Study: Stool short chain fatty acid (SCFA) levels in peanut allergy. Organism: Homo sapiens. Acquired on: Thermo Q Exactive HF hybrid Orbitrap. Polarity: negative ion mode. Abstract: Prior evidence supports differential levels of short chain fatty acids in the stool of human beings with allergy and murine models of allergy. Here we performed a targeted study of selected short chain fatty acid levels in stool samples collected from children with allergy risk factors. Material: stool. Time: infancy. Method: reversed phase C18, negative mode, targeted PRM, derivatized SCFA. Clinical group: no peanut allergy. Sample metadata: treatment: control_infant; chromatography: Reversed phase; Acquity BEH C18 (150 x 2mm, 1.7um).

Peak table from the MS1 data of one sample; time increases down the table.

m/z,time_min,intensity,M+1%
324.859,8.66,7.0e3,-
214.048,8.66,6.3e3,-
325.097,8.66,6.2e3,-
166.907,8.66,6.0e3,-
154.927,8.66,5.6e3,-
236.759,8.66,5.2e3,-
251.822,8.67,6.2e3,-
349.030,8.67,5.2e3,-
183.007,8.67,7.5e3,-
318.875,8.67,6.1e3,-
424.819,8.67,5.8e3,-
365.008,8.67,5.5e3,-
367.040,8.67,6.4e3,-
222.899,8.67,5.9e3,-
451.271,8.68,1.1e4,-
245.005,8.68,6.6e3,-
207.008,8.68,6.1e3,-
230.989,8.68,5.6e3,-
297.001,8.68,5.9e3,-
203.013,8.69,1.7e4,-
239.093,8.69,5.5e3,-
417.117,8.69,1.5e4,-
174.998,8.70,7.0e3,-
153.016,8.70,6.6e3,-
173.081,8.70,6.0e3,-
277.011,8.71,8.6e3,-
208.073,8.71,7.9e3,-
362.942,8.71,7.1e3,-
212.998,8.71,6.6e3,-
405.001,8.71,6.5e3,-
403.022,8.71,5.6e3,-
283.058,8.71,5.4e3,-
217.029,8.72,6.8e3,-
429.860,8.72,5.6e3,-
244.099,8.72,8.0e3,-
305.918,8.72,5.6e3,-
235.864,8.72,6.9e3,-
297.017,8.73,9.0e3,-
189.889,8.73,7.3e3,-
419.017,8.73,6.7e3,-
333.055,8.73,6.4e3,-
209.919,8.73,6.0e3,-
214.049,8.73,6.3e3,-
166.907,8.73,5.4e3,-
226.901,8.74,7.8e3,-
188.933,8.74,7.4e3,-
260.981,8.74,7.3e3,-
186.888,8.74,6.0e3,-
186.929,8.74,6.0e3,-
407.036,8.74,5.9e3,-
235.851,8.74,5.6e3,-
260.005,8.74,5.5e3,-
259.021,8.74,6.2e3,-
249.016,8.74,6.0e3,-
279.615,8.74,5.6e3,-
164.996,8.75,8.4e3,-
230.909,8.75,6.8e3,-
409.051,8.75,6.3e3,-
227.012,8.75,5.7e3,-
269.026,8.75,7.7e3,-
154.995,8.75,7.7e3,-
269.002,8.75,7.6e3,-
207.005,8.75,7.0e3,-
409.015,8.75,6.3e3,-
222.911,8.75,6.2e3,-
317.831,8.75,6.1e3,-
339.909,8.75,6.0e3,-
355.004,8.76,7.8e3,-
415.022,8.76,6.7e3,-
488.830,8.76,6.2e3,-
162.998,8.76,6.2e3,-
314.874,8.76,6.3e3,-
343.003,8.76,5.3e3,-
433.013,8.76,5.3e3,-
429.860,8.76,5.3e3,-
469.281,8.77,1.5e4,-
314.851,8.77,6.2e3,-
175.018,8.77,7.4e3,-
278.990,8.77,6.6e3,-
343.907,8.77,6.3e3,-
218.963,8.77,5.5e3,-
252.994,8.78,7.0e3,-
307.875,8.78,7.1e3,-
427.005,8.78,5.2e3,-
215.013,8.79,8.6e3,-
256.847,8.79,8.0e3,-
364.878,8.79,5.8e3,-
185.027,8.79,5.2e3,-
184.895,8.79,7.1e3,-
385.011,8.79,6.6e3,-
229.901,8.79,6.2e3,-
325.012,8.79,6.0e3,-
333.899,8.80,6.8e3,-
182.977,8.80,5.7e3,-
327.992,8.80,5.6e3,-
233.004,8.80,1.6e4,-
155.012,8.80,6.5e3,-
477.039,8.80,6.1e3,-
367.769,8.81,9.0e3,-
346.998,8.81,7.9e3,-
356.024,8.81,7.1e3,-
394.888,8.81,6.4e3,-
151.039,8.81,6.3e3,-
325.902,8.81,5.9e3,-
434.992,8.81,5.9e3,-
343.003,8.81,5.7e3,-
305.007,8.81,2.5e4,-
226.918,8.81,6.6e3,-
201.113,8.81,5.4e3,-
306.983,8.82,1.5e4,-
273.919,8.82,1.1e4,-
272.981,8.82,8.0e3,-
208.073,8.82,6.8e3,-
181.086,8.82,5.4e3,-
266.879,8.82,1.3e4,-
185.006,8.82,6.4e3,-
225.916,8.82,6.4e3,-
201.054,8.82,5.7e3,-
249.016,8.82,5.5e3,-
190.993,8.82,2.3e4,-
455.097,8.82,1.5e4,-
266.042,8.82,1.1e4,-
317.831,8.82,7.0e3,-
170.987,8.83,1.7e4,-
377.045,8.83,6.9e3,-
161.893,8.83,6.6e3,-
226.901,8.83,5.3e3,-
362.942,8.83,7.2e3,-
209.919,8.83,6.6e3,-
433.013,8.83,6.5e3,-
352.873,8.83,5.6e3,-
272.997,8.84,7.2e3,-
424.819,8.84,6.8e3,-
292.094,8.84,6.3e3,-
214.048,8.84,5.6e3,-
375.029,8.84,7.0e3,-
207.877,8.84,6.5e3,-
277.031,8.84,5.9e3,-
381.000,8.84,5.8e3,-
299.033,8.84,5.6e3,-
235.861,8.85,2.0e4,-
174.997,8.85,1.0e4,-
164.996,8.85,7.6e3,-
183.007,8.85,6.7e3,-
173.081,8.86,6.9e3,-
343.907,8.86,6.0e3,-
170.987,8.86,1.6e4,-
166.926,8.86,9.5e3,-
251.822,8.86,5.8e3,-
248.004,8.86,1.1e4,-
261.893,8.86,6.4e3,-
230.909,8.86,6.2e3,-
188.933,8.87,6.3e3,-
217.009,8.87,6.1e3,-
162.998,8.87,6.0e3,-
166.907,8.88,6.8e3,-
197.003,8.88,6.6e3,-
259.856,8.88,6.5e3,-
192.890,8.88,6.6e3,-
222.911,8.88,6.4e3,-
405.001,8.89,6.3e3,-
325.902,8.89,6.5e3,-
453.287,8.89,8.4e3,-
345.018,8.89,7.9e3,-
259.934,8.89,7.1e3,-
171.066,8.89,7.0e3,-
352.873,8.89,6.2e3,-
338.989,8.89,5.7e3,-
322.141,8.90,1.6e4,-
227.967,8.90,5.6e3,-
312.973,8.90,1.0e4,-
164.996,8.90,7.8e3,-
347.014,8.90,7.7e3,-
433.872,8.90,7.3e3,-
176.952,8.91,8.4e3,-
269.026,8.91,7.1e3,-
160.935,8.91,1.5e4,-
290.042,8.91,1.3e4,-
325.863,8.91,1.2e4,-
403.879,8.91,7.9e3,-
278.990,8.91,7.0e3,-
162.998,8.91,7.0e3,-
183.007,8.91,6.5e3,-
480.057,8.91,5.9e3,-
234.984,8.91,5.3e3,-
236.759,8.92,1.1e4,-
229.994,8.92,1.1e4,-
401.122,8.92,1.0e4,-
349.030,8.92,7.7e3,-
253.108,8.92,6.8e3,-
275.906,8.92,6.6e3,-
286.913,8.92,6.6e3,-
307.875,8.92,6.5e3,-
262.047,8.92,2.1e4,-
300.992,8.92,1.8e4,-
162.030,8.92,1.7e4,-
159.102,8.92,9.5e3,-
265.031,8.92,8.8e3,-
457.122,8.92,8.8e3,-
482.976,8.92,7.1e3,-
226.111,8.92,6.8e3,-
391.024,8.92,5.4e3,-
440.049,8.93,1.9e4,-
257.002,8.93,9.5e3,-
234.934,8.93,8.4e3,-
173.081,8.93,7.5e3,-
277.031,8.93,5.8e3,-
165.894,8.93,1.5e4,-
219.923,8.93,7.3e3,-
216.013,8.93,6.8e3,-
256.890,8.93,6.7e3,-
259.816,8.94,1.3e4,-
233.947,8.94,7.5e3,-
217.029,8.94,6.6e3,-
314.874,8.94,6.5e3,-
369.019,8.94,7.0e3,-
158.892,8.94,6.4e3,-
154.918,8.94,5.8e3,-
274.993,8.94,5.5e3,-
469.227,8.94,9.3e3,-
180.899,8.94,8.5e3,-
226.900,8.94,8.1e3,-
261.017,8.95,1.9e4,-
254.892,8.95,7.4e3,-
234.984,8.95,5.8e3,-
237.111,8.95,1.6e4,-
207.005,8.95,9.5e3,-
297.017,8.95,8.9e3,-
207.984,8.95,6.5e3,-
155.931,8.95,5.4e3,-
235.990,8.96,2.0e4,-
333.055,8.96,7.2e3,-
403.879,8.96,7.0e3,-
443.017,8.96,6.7e3,-
226.918,8.96,6.6e3,-
233.024,8.96,6.3e3,-
298.888,8.96,6.0e3,-
261.893,8.96,6.4e3,-
377.025,8.96,6.1e3,-
259.856,8.96,6.1e3,-
277.012,8.97,1.2e4,-
283.947,8.97,8.1e3,-
183.007,8.97,7.3e3,-
253.031,8.97,7.2e3,-
232.945,8.97,6.8e3,-
235.851,8.97,6.4e3,-
213.104,8.97,5.8e3,-
173.081,8.97,5.5e3,-
247.924,8.97,8.6e3,-
436.878,8.97,5.6e3,-
240.990,8.97,1.4e4,-
176.952,8.97,7.4e3,-
333.939,8.97,6.8e3,-
375.029,8.97,6.2e3,-
266.115,8.97,5.6e3,-
355.862,8.97,5.5e3,-
230.909,8.97,5.4e3,-
427.042,8.98,9.4e3,-
154.995,8.98,6.9e3,-
188.933,8.98,5.4e3,-
220.984,8.99,6.7e3,-
249.019,8.99,6.1e3,-
170.987,8.99,1.7e4,-
234.158,8.99,8.6e3,-
286.913,8.99,7.4e3,-
208.073,8.99,7.3e3,-
195.007,8.99,6.7e3,-
189.889,8.99,6.6e3,-
441.021,8.99,6.3e3,-
333.899,8.99,5.9e3,-
185.027,8.99,5.7e3,-
421.013,9.00,5.5e3,-
190.993,9.00,2.5e4,-
248.999,9.00,1.1e4,-
469.281,9.00,8.9e3,-
154.927,9.00,6.1e3,-
317.831,9.01,6.8e3,-
207.025,9.01,6.6e3,-
425.026,9.01,5.7e3,-
185.006,9.01,5.4e3,-
300.992,9.01,1.7e4,-
295.021,9.01,8.2e3,-
259.934,9.01,7.1e3,-
226.901,9.01,6.5e3,-
186.929,9.01,6.1e3,-
155.931,9.01,5.2e3,-
443.017,9.01,6.2e3,-
419.017,9.01,5.9e3,-
375.029,9.02,6.3e3,-
218.963,9.02,5.7e3,-
478.130,9.02,1.5e4,-
327.992,9.02,8.1e3,-
188.933,9.02,5.9e3,-
229.937,9.02,5.6e3,-
154.918,9.02,5.5e3,-
166.907,9.02,5.5e3,-
324.859,9.02,5.4e3,-
421.013,9.03,5.7e3,-
153.016,9.03,5.4e3,-
329.043,9.03,7.9e3,-
347.014,9.03,6.7e3,-
271.041,9.03,6.4e3,-
248.080,9.03,6.2e3,-
201.113,9.04,8.4e3,-
249.016,9.04,5.8e3,-
377.025,9.04,5.4e3,-
314.874,9.04,6.4e3,-
284.981,9.04,6.0e3,-
487.238,9.05,1.6e4,-
337.187,9.05,9.7e3,-
208.073,9.05,6.7e3,-
195.005,9.05,6.3e3,-
362.942,9.06,6.2e3,-
405.001,9.06,8.7e3,-
286.913,9.06,7.9e3,-
324.017,9.06,6.9e3,-
187.873,9.06,6.6e3,-
208.984,9.07,1.8e4,-
433.872,9.07,7.7e3,-
162.998,9.07,7.5e3,-
212.998,9.07,7.2e3,-
441.021,9.07,6.1e3,-
333.055,9.07,6.3e3,-
217.029,9.07,6.2e3,-
387.010,9.08,7.1e3,-
228.964,9.08,6.8e3,-
345.032,9.08,6.5e3,-
207.877,9.08,6.3e3,-
374.991,9.08,6.0e3,-
443.017,9.08,5.8e3,-
352.988,9.09,9.4e3,-
299.027,9.09,7.0e3,-
286.976,9.09,6.9e3,-
150.946,9.09,6.5e3,-
235.995,9.09,6.2e3,-
235.862,9.09,2.1e4,-
315.834,9.09,1.0e4,-
174.998,9.09,8.8e3,-
256.847,9.09,7.9e3,-
166.907,9.09,5.7e3,-
451.023,9.09,5.4e3,-
253.108,9.10,2.3e4,-
361.873,9.10,1.4e4,-
154.995,9.10,8.4e3,-
161.893,9.10,8.2e3,-
192.890,9.10,7.1e3,-
495.029,9.10,6.7e3,-
342.825,9.10,5.5e3,-
292.011,9.11,7.2e3,-
377.045,9.11,6.9e3,-
185.027,9.11,6.6e3,-
281.138,9.11,1.9e4,-
308.157,9.11,1.3e4,-
294.999,9.11,9.4e3,-
176.952,9.11,6.9e3,-
421.013,9.11,6.2e3,-
259.021,9.11,6.1e3,-
171.066,9.11,5.7e3,-
227.011,9.11,7.7e3,-
283.135,9.11,6.1e3,-
305.003,9.11,5.4e3,-
249.019,9.12,7.1e3,-
493.225,9.12,1.4e4,-
343.023,9.12,7.3e3,-
189.889,9.12,5.3e3,-
207.984,9.13,6.4e3,-
271.041,9.13,6.1e3,-
405.001,9.13,5.8e3,-
274.993,9.13,7.3e3,-
155.931,9.13,6.1e3,-
253.031,9.13,5.9e3,-
153.868,9.14,9.0e3,-
318.982,9.14,9.0e3,-
219.845,9.14,8.8e3,-
465.239,9.14,8.7e3,-
333.055,9.14,6.3e3,-
267.848,9.14,1.9e4,-
317.831,9.14,6.9e3,-
232.945,9.14,6.9e3,-
495.029,9.14,6.5e3,-
158.892,9.14,6.2e3,-
443.096,9.15,6.8e3,-
170.987,9.15,1.5e4,-
345.038,9.15,1.1e4,-
176.952,9.15,7.8e3,-
186.888,9.15,5.9e3,-
393.020,9.16,1.1e4,-
220.984,9.16,7.6e3,-
162.998,9.16,6.6e3,-
171.066,9.16,6.1e3,-
299.032,9.16,6.3e3,-
207.025,9.17,8.1e3,-
374.990,9.17,6.5e3,-
342.825,9.17,6.3e3,-
466.998,9.17,5.9e3,-
322.887,9.17,7.5e3,-
329.043,9.17,6.9e3,-
362.941,9.17,6.2e3,-
259.934,9.17,6.2e3,-
333.939,9.17,6.0e3,-
